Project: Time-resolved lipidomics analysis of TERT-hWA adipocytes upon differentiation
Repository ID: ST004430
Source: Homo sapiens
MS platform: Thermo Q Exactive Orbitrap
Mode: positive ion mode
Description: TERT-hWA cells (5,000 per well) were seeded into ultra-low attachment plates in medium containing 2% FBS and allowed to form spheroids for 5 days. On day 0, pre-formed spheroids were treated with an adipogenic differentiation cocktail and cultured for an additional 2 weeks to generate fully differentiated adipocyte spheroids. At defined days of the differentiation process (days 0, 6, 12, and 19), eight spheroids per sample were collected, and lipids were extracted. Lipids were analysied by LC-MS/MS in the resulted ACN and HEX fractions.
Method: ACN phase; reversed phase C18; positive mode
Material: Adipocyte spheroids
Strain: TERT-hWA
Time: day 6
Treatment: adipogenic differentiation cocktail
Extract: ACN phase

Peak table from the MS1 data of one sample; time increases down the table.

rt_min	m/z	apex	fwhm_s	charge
15.46	409.2722	5.1e4	369	-
15.46	293.2097	4.1e4	27	-
15.46	427.8470	3.7e4	54	-
15.46	328.2483	3.7e4	35	-
15.46	342.3006	3.7e4	24	-
15.50	344.1859	3.5e4	21	-
15.55	513.3717	5.0e4	88	-
15.55	801.6863	4.4e4	40	-
15.55	845.8007	4.1e4	24	-
15.63	286.2745	4.0e4	27	-
15.63	672.5267	4.0e4	46	-
15.63	373.0697	3.4e4	21	-
15.73	429.3193	4.4e4	70	-
15.77	397.1840	4.7e4	86	-
15.77	322.2955	4.0e4	43	-
15.77	336.2383	3.6e4	16	-
15.81	835.2396	3.3e4	13	-
15.86	279.1803	4.0e4	24	-
15.90	693.8372	4.3e4	56	-
15.90	468.8156	4.2e4	72	-
15.90	375.2144	4.0e4	27	-
15.95	312.2528	4.0e4	78	-
15.99	310.2008	4.1e4	22	-
15.99	628.1940	4.1e4	56	-
16.04	351.1783	4.2e4	72	-
16.04	563.8222	4.0e4	40	-
16.04	353.1938	3.2e4	21	-
16.08	404.2645	3.4e4	21	-
16.13	888.7672	3.7e4	13	-
16.13	285.1691	3.6e4	16	-
16.13	578.5426	3.6e4	19	-
16.17	295.9427	4.1e4	45	-
16.17	606.7875	3.6e4	21	-
16.21	319.2846	3.9e4	24	-
16.26	273.1390	5.0e4	58	-
16.30	1032.7739	4.3e4	21	-
16.30	337.1625	3.8e4	32	-
16.30	384.3475	3.7e4	51	-
16.35	276.1809	4.7e4	253	-
16.35	489.8768	4.1e4	37	-
16.35	368.2924	3.9e4	40	-
16.35	625.8503	3.5e4	27	-
16.39	557.4462	5.0e4	163	-
16.39	271.2272	4.3e4	45	-
16.39	427.8471	4.3e4	96	-
16.39	688.2013	4.3e4	43	-
16.44	311.2207	4.0e4	27	-
16.44	421.8890	3.9e4	45	-
16.44	294.2643	3.6e4	24	-
16.44	342.3004	3.4e4	21	-
16.48	353.1941	3.7e4	16	-
16.52	765.5788	4.6e4	72	-
16.52	310.2007	4.5e4	109	-
16.52	326.2541	4.2e4	16	-
16.57	647.5592	8.2e4	13	-
16.57	456.2304	6.3e4	574	-
16.57	279.1804	3.6e4	21	-
16.61	582.8635	4.1e4	45	-
16.66	321.2057	5.4e4	24	-
16.66	480.1585	5.4e4	205	-
16.66	803.5443	4.9e4	291	-
16.66	286.2743	4.4e4	53	-
16.66	346.0321	4.3e4	51	-
16.66	337.1626	4.1e4	24	-
16.66	399.2002	3.5e4	16	-
16.70	305.2522	4.4e4	21	-
16.70	277.1779	4.3e4	77	-
16.75	604.7907	4.2e4	45	-
16.75	285.1691	3.9e4	58	-
16.79	613.1839	4.5e4	50	-
16.83	381.3413	5.0e4	67	-
16.83	279.1209	4.6e4	80	-
16.83	357.2037	3.4e4	40	-
16.88	448.3507	4.1e4	59	-
16.92	920.3130	1.2e5	13	1
16.92	672.6273	4.3e4	11	-
16.97	913.7875	4.2e4	32	-
17.10	462.1472	7.5e4	176	-
17.10	389.3464	4.8e4	479	-
17.10	606.7877	4.0e4	16	-
17.10	536.8790	3.9e4	51	-
17.14	344.1861	4.6e4	19	-
17.14	379.2532	3.5e4	19	-
17.19	265.1050	4.1e4	88	-
17.19	688.2007	3.8e4	21	-
17.23	260.1941	5.6e4	275	-
17.23	431.2390	4.1e4	35	-
17.28	429.3195	4.7e4	51	-
17.28	286.2744	4.5e4	136	-
17.28	628.1940	4.0e4	27	-
17.32	271.2271	4.6e4	75	-
17.37	326.2543	4.6e4	37	-
17.37	300.2539	4.5e4	16	-
17.37	672.5265	4.0e4	22	-
17.41	322.2228	5.0e4	293	-
17.41	604.7905	3.9e4	16	-
17.41	563.3708	3.4e4	21	-
17.46	315.1498	3.8e4	30	-
17.46	291.1569	3.5e4	16	-
17.50	304.2123	4.7e4	104	-
17.50	283.1755	4.5e4	43	-
17.50	421.8889	3.9e4	27	-
17.50	342.3006	3.8e4	35	-
17.55	336.2384	4.0e4	64	-
17.55	494.8311	3.4e4	21	-
17.59	350.2177	5.0e4	146	-
17.59	399.2002	4.4e4	146	-
17.68	276.1809	5.0e4	50	-
17.68	432.9190	4.2e4	51	-
17.68	479.3939	4.2e4	83	-
17.68	328.3213	3.8e4	19	-
17.68	274.1886	3.6e4	21	-
17.72	604.7907	4.6e4	19	-
17.77	635.8800	4.8e4	374	-
17.77	429.3196	4.5e4	29	-
17.77	351.1782	4.3e4	80	-
17.77	319.2845	4.1e4	61	-
17.77	556.9440	3.8e4	24	-
17.86	329.2302	6.6e4	612	-
17.86	309.2837	4.9e4	269	-
17.86	286.1652	4.1e4	13	-
17.86	341.2668	4.0e4	21	-
17.90	1128.3172	1.4e5	11	1
17.95	377.3267	5.2e4	427	-
17.95	300.1136	5.0e4	80	-
17.95	954.7566	4.7e4	96	-
17.99	318.2279	4.2e4	19	-
17.99	267.2320	4.1e4	16	-
17.99	407.2799	4.0e4	29	-
18.03	377.2689	4.0e4	24	-
18.03	538.1460	3.8e4	35	-
18.03	284.1861	3.7e4	19	-
18.08	353.1939	4.6e4	88	-
18.08	421.8892	3.9e4	21	-
18.08	628.1939	3.9e4	37	-
18.12	514.8763	6.5e4	728	-
18.12	274.1886	4.5e4	11	-
18.12	276.1195	4.4e4	24	-
18.12	368.8718	4.0e4	21	-
18.12	289.1414	3.9e4	72	-
18.17	393.2879	5.5e4	24	-
18.17	400.9034	5.4e4	568	-
18.17	346.0320	4.5e4	125	-
18.21	495.8345	4.6e4	104	-
18.26	279.1803	4.7e4	51	-
18.26	348.2022	4.5e4	69	-
18.26	606.7878	4.2e4	37	-
18.26	560.4238	3.8e4	13	-
18.30	693.8370	5.5e4	93	-
18.30	855.8293	4.4e4	19	-
18.30	369.2980	4.3e4	21	-
18.30	441.2106	4.2e4	35	-
18.34	538.8005	4.8e4	160	-
18.34	368.4254	4.1e4	21	-
18.39	845.8000	5.3e4	122	-
18.48	328.3214	4.2e4	27	-
18.48	291.1935	3.9e4	29	-
18.52	298.2459	4.1e4	85	-
18.57	702.5371	5.0e4	253	-
18.57	368.2925	4.5e4	27	-
18.57	330.2640	4.4e4	40	-
18.57	322.2956	4.1e4	16	-
18.57	355.1733	3.8e4	21	-
18.57	316.2485	3.8e4	21	-
18.61	489.8766	4.6e4	101	-
18.61	432.9189	4.3e4	40	-
18.61	307.3040	3.9e4	64	-
18.65	273.1390	5.0e4	96	-
18.65	420.2600	4.9e4	146	-
18.65	381.3411	4.5e4	66	-
18.65	288.2254	4.4e4	13	-
18.65	336.2383	4.2e4	29	-
18.70	431.2386	5.1e4	80	-
18.70	357.2039	4.1e4	48	-
18.74	291.1568	5.1e4	53	-
18.74	341.2669	4.7e4	64	-
18.74	385.2926	4.3e4	43	-
18.74	544.8923	4.1e4	58	-
18.79	392.2287	4.0e4	24	-
18.83	765.5787	5.1e4	138	-
18.83	319.2844	5.0e4	21	-
18.83	555.1774	4.1e4	19	-
18.83	761.8236	3.9e4	27	-
18.88	429.3193	5.0e4	37	-
18.88	594.6021	4.1e4	35	-
18.88	263.1626	3.9e4	40	-
18.88	674.7750	3.6e4	16	-
18.92	327.3819	5.1e4	293	-
18.92	285.1694	4.7e4	16	-
18.92	628.1938	4.5e4	58	-
18.96	271.0331	7.5e4	888	-
18.96	427.2461	5.4e4	400	-
19.01	316.1754	5.3e4	381	-
19.01	290.8668	4.3e4	19	-
19.05	337.1625	4.4e4	66	-
19.10	318.2278	4.2e4	27	-
19.10	888.7656	3.6e4	13	-
19.14	694.8330	9.6e4	906	-
19.14	301.1631	4.4e4	27	-
19.14	326.2541	4.4e4	21	-
